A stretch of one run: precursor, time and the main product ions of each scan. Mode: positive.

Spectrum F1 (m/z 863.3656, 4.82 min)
-----
188.0555 6,
336.0037 13,
345.0164 5,
378.0498 4,
392.0664 95,
393.0691 14,
434.1138 5,
448.1291 100,
449.1324 18,
604.2229 6,
622.2327 5,
666.2594 19,
667.2634 4
-----

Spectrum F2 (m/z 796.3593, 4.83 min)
-----
230.0753 6,
242.0754 5,
258.0706 5,
262.1016 10,
307.0136 11,
335.0087 8,
336.0041 13,
345.0168 5,
374.0618 5,
384.1380 7,
391.0710 29,
392.0681 100,
393.0706 14,
402.1489 13,
429.1961 11,
448.1291 70,
449.1320 13,
459.2066 46,
460.2099 9,
569.2437 6,
599.2542 84,
600.2576 20
-----

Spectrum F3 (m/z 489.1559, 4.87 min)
-----
336.0038 21,
345.0164 10,
350.0555 4,
374.0558 6,
392.0662 100,
393.0690 12,
448.1288 79,
449.1319 11
-----

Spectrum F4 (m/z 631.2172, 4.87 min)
-----
335.0018 5,
336.0045 12,
345.0165 9,
360.0409 5,
378.0508 83,
379.0538 7,
391.0708 5,
392.0667 55,
393.0699 6,
433.1183 17,
434.1135 100,
435.1164 12,
448.1290 43,
449.1329 5
-----

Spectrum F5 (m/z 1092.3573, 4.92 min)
-----
336.0036 17,
345.0162 7,
374.0556 5,
392.0660 100,
393.0688 10,
448.1284 99,
449.1315 12
-----

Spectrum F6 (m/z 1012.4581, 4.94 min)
-----
288.0529 7,
336.0037 12,
358.1237 7,
388.0839 39,
389.0914 34,
392.0663 98,
393.0693 13,
402.0988 12,
408.1752 11,
413.0765 14,
419.1740 8,
426.1858 14,
438.1814 23,
448.1290 85,
449.1325 16,
458.1631 62,
459.1651 10,
526.2256 12,
587.2725 9,
605.2817 20,
607.2959 19,
617.2808 7,
623.2947 7,
635.2899 97,
636.2930 28,
653.3004 100,
654.3041 22,
694.3254 14
-----

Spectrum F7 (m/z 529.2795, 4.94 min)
-----
67.0544 5,
85.0648 13,
95.0492 7,
95.0856 5,
105.0699 5,
113.0598 12,
121.0648 4,
123.0805 6,
143.0857 4,
157.1013 13,
159.1168 10,
161.0962 4,
173.0963 4,
213.1272 4,
244.1693 5,
265.1588 26,
283.1693 4,
293.1895 4,
295.2054 11,
349.2160 5,
389.2474 5,
399.2175 4,
407.2579 29,
408.2617 4,
453.2267 9,
485.2901 6,
511.2684 17,
529.2766 100
-----

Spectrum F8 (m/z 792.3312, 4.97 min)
-----
212.9716 4,
230.9824 4,
246.9599 4,
270.0423 5,
285.0113 29,
288.0525 5,
297.0127 6,
303.0222 100,
304.0249 8,
326.0379 18,
336.0039 7,
359.0118 41,
360.0140 4,
390.0710 8,
392.0665 60,
393.0693 10,
446.1345 10,
448.1290 62,
449.1324 12,
470.2350 17
-----

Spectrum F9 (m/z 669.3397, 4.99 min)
-----
261.1072 17,
293.1335 7,
325.1595 9,
337.1595 100,
338.1625 8,
369.1856 33,
607.3038 57,
608.3065 10,
639.3295 5
-----

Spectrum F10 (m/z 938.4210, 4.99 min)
-----
336.0040 11,
345.0166 4,
392.0665 86,
393.0694 12,
448.1291 100,
449.1321 18
-----

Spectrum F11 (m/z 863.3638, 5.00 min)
-----
332.0815 5,
336.0039 14,
345.0167 5,
374.0558 4,
392.0664 100,
393.0690 10,
394.0450 6,
425.1277 7,
448.1293 100,
449.1331 12,
469.1544 15,
534.1910 4,
561.2120 4,
576.2278 12,
604.2231 17,
622.2330 20,
623.2366 5,
666.2598 17
-----

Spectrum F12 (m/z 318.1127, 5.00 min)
-----
129.0546 4,
236.0582 4,
254.0697 13,
272.0807 100,
273.0842 6,
277.0860 6,
290.0913 28,
295.0965 24
-----

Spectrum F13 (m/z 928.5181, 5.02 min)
-----
387.2143 6,
394.1987 13,
438.2249 100,
439.2282 16,
513.2824 42,
514.2863 8
-----

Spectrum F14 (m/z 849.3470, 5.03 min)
-----
336.0028 4,
378.0506 74,
379.0530 8,
392.0662 20,
393.0693 4,
425.1277 4,
434.1135 100,
434.1890 6,
435.1159 14,
438.2248 18,
439.2289 4,
448.1302 10,
469.1544 12,
562.2124 7,
576.2291 5,
590.2070 8,
604.2224 7,
608.2178 9,
622.2329 8,
652.2435 9,
666.2594 8
-----

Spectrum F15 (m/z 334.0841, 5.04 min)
-----
158.9739 8,
252.0307 7,
270.0424 63,
271.0453 4,
273.0546 8,
288.0527 59,
289.0555 5,
291.0652 6,
292.9894 4,
293.0582 100,
293.9933 8,
294.0611 10,
304.0728 8,
305.0765 7,
311.0688 19,
315.0651 8,
334.0805 80
-----

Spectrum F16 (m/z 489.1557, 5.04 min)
-----
336.0037 21,
345.0163 10,
350.0553 4,
374.0556 6,
392.0661 100,
393.0690 13,
448.1286 80,
449.1317 12
-----

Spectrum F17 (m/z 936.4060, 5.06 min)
-----
336.0038 10,
392.0662 80,
393.0690 9,
448.1287 100,
449.1319 15
-----

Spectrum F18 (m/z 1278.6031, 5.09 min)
-----
332.0813 5,
336.0036 10,
392.0661 94,
393.0688 9,
394.0446 7,
425.1278 8,
448.1290 100,
449.1331 11,
469.1540 17,
534.1902 6,
561.2120 6,
576.2277 13,
604.2226 21,
622.2322 31,
623.2361 6,
666.2590 45,
667.2620 8
-----

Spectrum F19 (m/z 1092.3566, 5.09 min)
-----
336.0035 16,
345.0162 7,
374.0555 4,
392.0659 94,
393.0688 9,
448.1284 100,
449.1314 11
-----

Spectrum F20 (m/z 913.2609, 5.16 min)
-----
336.0038 15,
345.0166 6,
374.0556 4,
392.0665 98,
393.0693 14,
419.1739 5,
438.2249 14,
447.1217 7,
448.1290 100,
449.1322 19,
539.0777 6,
674.1445 12,
716.1555 57,
717.1583 14
-----

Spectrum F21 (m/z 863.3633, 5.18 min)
-----
336.0037 16,
337.0065 4,
345.0175 5,
374.0558 5,
392.0663 100,
393.0692 40,
394.0692 6,
425.1278 4,
448.1291 92,
449.1321 47,
450.1346 9,
469.1541 8,
574.2122 8,
575.2154 19,
576.2227 11,
604.2221 11,
620.2168 4,
621.2203 14,
622.2297 16,
665.2469 12,
666.2565 13
-----

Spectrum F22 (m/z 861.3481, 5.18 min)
-----
336.0038 14,
345.0185 5,
374.0552 4,
392.0662 98,
393.0690 9,
413.0792 7,
448.1287 100,
449.1318 12,
574.2118 42,
575.2151 8,
602.2071 6,
620.2170 24,
621.2197 5,
664.2437 24,
665.2468 6
-----

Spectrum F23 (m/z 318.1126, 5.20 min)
-----
236.0582 4,
254.0697 14,
272.0808 100,
273.0840 7,
277.0861 8,
290.0913 27,
295.0966 27,
318.1137 4
-----

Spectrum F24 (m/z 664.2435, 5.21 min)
-----
308.1769 5,
401.0554 5,
411.0630 6,
413.0792 16,
531.1957 8,
546.2198 4,
559.1898 7,
574.2121 100,
575.2153 21,
602.2073 12,
664.2439 23
-----

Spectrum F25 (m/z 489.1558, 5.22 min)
-----
336.0037 21,
345.0163 10,
350.0555 4,
374.0557 6,
392.0661 100,
393.0689 13,
448.1286 80,
449.1317 13
-----

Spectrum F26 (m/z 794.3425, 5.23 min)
-----
188.1560 5,
307.0138 43,
308.0160 4,
335.0087 26,
336.0051 10,
363.0762 13,
391.0713 100,
392.0682 70,
393.0695 8,
409.0819 9,
432.0977 17,
439.1799 4,
448.1292 63,
449.1323 9,
579.2278 90,
580.2311 20,
597.2385 12
-----

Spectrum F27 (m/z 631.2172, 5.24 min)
-----
163.0726 7,
177.0882 5,
207.0990 5,
239.1251 4,
336.0044 10,
345.0167 7,
360.0401 4,
378.0507 73,
379.0533 7,
392.0665 50,
393.0691 5,
434.1133 100,
435.1162 12,
448.1289 47,
449.1325 6
-----

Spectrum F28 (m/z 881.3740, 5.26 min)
-----
314.1875 7,
326.0558 7,
336.0037 14,
345.0164 5,
374.0556 4,
392.0663 100,
393.0691 11,
448.1288 80,
449.1317 12,
521.2277 5,
535.1882 8,
549.2094 10,
563.2194 6,
577.2353 9,
578.2426 10,
593.1938 10,
604.2198 4,
607.2100 6,
622.2324 85,
623.2356 20,
640.2430 9,
666.2590 4,
684.2689 19,
685.2712 5
-----

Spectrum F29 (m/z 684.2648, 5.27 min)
-----
215.1277 13,
270.0425 6,
280.0505 5,
281.1535 5,
285.0296 13,
288.0529 5,
314.1877 16,
326.0557 16,
344.0658 5,
367.0821 5,
392.0667 7,
448.1295 9,
510.1811 6,
535.1891 17,
548.2110 6,
549.2098 17,
563.2205 8,
565.2136 6,
577.2358 14,
578.2430 13,
589.2372 5,
593.1946 18,
604.2224 7,
607.2106 7,
622.2330 100,
623.2363 25,
651.3297 5,
684.2666 6
-----

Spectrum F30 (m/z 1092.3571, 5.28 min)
-----
336.0035 15,
345.0161 7,
374.0555 4,
392.0659 88,
393.0686 8,
448.1283 100,
449.1313 12
-----

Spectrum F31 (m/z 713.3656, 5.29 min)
-----
177.0883 10,
207.0989 12,
261.1070 8,
337.1594 52,
338.1623 4,
369.1854 23,
413.2117 12,
651.3292 100,
652.3317 19,
683.3544 14
-----

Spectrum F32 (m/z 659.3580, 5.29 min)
-----
163.0726 18,
177.0883 95,
207.0988 100,
208.1021 4,
239.1250 10,
253.1407 10,
269.1355 11,
283.1512 46,
301.1618 10
-----

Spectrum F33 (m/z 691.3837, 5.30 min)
-----
163.0726 19,
177.0883 92,
207.0989 100,
208.1023 5,
239.1251 10,
253.1407 10,
269.1353 9,
283.1513 47,
301.1618 11,
377.2139 5,
387.2138 7,
597.3220 6
-----

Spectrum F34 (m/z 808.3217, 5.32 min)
-----
121.1011 8,
307.0135 17,
335.0085 11,
336.0037 5,
352.1118 8,
363.0764 6,
391.0711 29,
392.0681 36,
393.0684 4,
396.1014 23,
397.1056 6,
414.1117 8,
419.1750 4,
432.0977 5,
448.1290 32,
449.1320 6,
471.1713 5,
593.2053 9,
611.2166 100,
612.2191 23
-----

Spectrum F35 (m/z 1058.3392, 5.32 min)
-----
229.0673 5,
275.0729 9,
336.0037 13,
345.0164 5,
390.0650 7,
392.0664 100,
393.0692 10,
433.1326 5,
448.1288 72,
449.1318 9,
526.0976 15,
610.2084 14,
612.2237 9,
666.1432 9,
698.1329 23,
700.1594 6,
707.1688 5,
861.2331 6,
862.2382 5,
879.2433 8,
1058.3397 19
-----

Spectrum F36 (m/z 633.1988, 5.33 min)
-----
220.0946 3,
243.1355 4,
287.1642 7,
296.0467 13,
297.0548 9,
327.1564 9,
328.1600 9,
336.0033 4,
342.0530 5,
373.0569 6,
378.0501 9,
379.0538 12,
390.0894 4,
392.0636 15,
392.1154 4,
393.0687 10,
401.0527 4,
413.0526 4,
418.0836 15,
434.1156 9,
435.1169 19,
436.0929 44,
437.0973 6,
445.0422 4,
448.1287 18,
449.1326 10,
494.1595 6,
633.1987 100
-----

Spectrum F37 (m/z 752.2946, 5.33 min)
-----
392.0663 18,
448.1288 16,
554.1836 18,
555.1906 100,
556.1937 20
-----

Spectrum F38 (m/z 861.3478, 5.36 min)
-----
336.0038 11,
345.0168 4,
392.0663 86,
393.0689 9,
448.1288 100,
449.1319 12
-----

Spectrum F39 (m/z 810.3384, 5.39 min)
-----
274.0649 6,
276.0804 7,
294.0918 7,
307.0136 28,
335.0086 18,
352.1128 5,
363.0764 9,
391.0711 61,
392.0705 28,
393.0705 5,
398.1171 23,
409.0818 4,
416.1280 35,
417.1320 5,
419.1768 6,
432.0978 10,
448.1286 18,
449.1312 6,
473.1862 21,
474.1890 4,
613.2324 100,
614.2363 22
-----

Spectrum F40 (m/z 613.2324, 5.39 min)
-----
274.0650 12,
276.0806 17,
294.0914 10,
302.0598 4,
307.0136 68,
308.0165 6,
334.0740 5,
335.0084 39,
352.1124 10,
362.0676 4,
363.0762 17,
370.1225 5,
380.1119 5,
391.0711 100,
392.0766 23,
398.1171 36,
399.1204 5,
409.0812 8,
416.1278 58,
417.1323 12,
429.1956 4,
432.0971 7,
455.1755 5,
473.1858 34,
474.1894 6,
613.2322 90
-----

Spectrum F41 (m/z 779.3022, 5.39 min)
-----
336.0038 14,
345.0164 6,
374.0558 4,
392.0663 93,
393.0691 11,
417.1353 5,
448.1288 100,
449.1318 15,
538.1758 5,
582.2406 5
-----

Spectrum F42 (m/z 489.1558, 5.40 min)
-----
336.0038 21,
345.0164 10,
350.0555 4,
374.0557 6,
392.0662 100,
393.0691 11,
448.1287 78,
449.1318 11
-----

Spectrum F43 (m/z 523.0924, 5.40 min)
-----
345.0051 4,
346.0128 4,
362.0079 12,
363.0151 5,
397.0250 4,
402.0390 2,
411.0142 7,
424.0106 3,
428.0189 4,
466.0218 6,
467.0295 60,
468.0323 8,
523.0924 100
-----

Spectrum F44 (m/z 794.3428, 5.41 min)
-----
307.0136 48,
308.0167 5,
335.0085 29,
336.0062 7,
363.0762 14,
391.0710 100,
392.0691 47,
393.0695 5,
409.0818 10,
432.0976 14,
448.1288 33,
449.1316 6,
561.2170 5,
579.2274 43,
580.2308 10,
597.2382 61,
598.2421 14
-----

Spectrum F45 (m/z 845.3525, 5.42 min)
-----
170.0448 11,
229.1951 5,
336.0039 10,
392.0664 82,
393.0692 10,
448.1289 100,
449.1320 14
-----

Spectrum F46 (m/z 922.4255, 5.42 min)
-----
336.0038 11,
392.0664 82,
393.0692 12,
448.1289 100,
449.1320 19
-----

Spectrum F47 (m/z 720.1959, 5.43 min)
-----
362.0084 4,
392.0667 7,
448.1288 6,
467.0299 38,
468.0329 5,
523.0929 100,
524.0959 19
-----

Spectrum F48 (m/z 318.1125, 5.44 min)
-----
254.0697 12,
272.0807 100,
273.0842 7,
277.0862 7,
290.0912 28,
295.0965 29,
318.1130 5
-----

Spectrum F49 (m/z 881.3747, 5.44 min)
-----
314.1875 8,
326.0558 7,
336.0040 14,
345.0168 5,
374.0556 5,
392.0664 100,
393.0692 13,
448.1290 84,
449.1321 14,
521.2271 6,
535.1885 10,
549.2101 12,
563.2196 5,
565.2131 5,
577.2359 11,
578.2423 11,
593.1940 13,
604.2210 6,
607.2105 8,
622.2326 100,
623.2357 23,
640.2428 10,
666.2588 8,
684.2688 26,
685.2716 6
-----

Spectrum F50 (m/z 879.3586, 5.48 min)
-----
326.0561 5,
336.0038 15,
345.0168 6,
374.0560 4,
392.0663 100,
393.0691 12,
448.1289 86,
449.1321 13,
511.1888 6,
535.1893 7,
537.2108 9,
551.2217 4,
577.2381 4,
595.2098 14,
620.2255 5,
638.2279 43,
639.2329 16,
682.2537 15
-----

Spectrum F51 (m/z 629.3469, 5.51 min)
-----
177.0883 93,
207.0989 100,
208.1022 5,
253.1409 5,
283.1513 64,
284.1541 4,
301.1619 10
-----

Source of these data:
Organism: Alternaria
Acquired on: Q Exactive
Material: fungal culture extract
Time: 3 weeks
Method: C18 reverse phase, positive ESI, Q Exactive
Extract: ethyl acetate
Project: Chemical and Genetic Fungal Diversity
MassIVE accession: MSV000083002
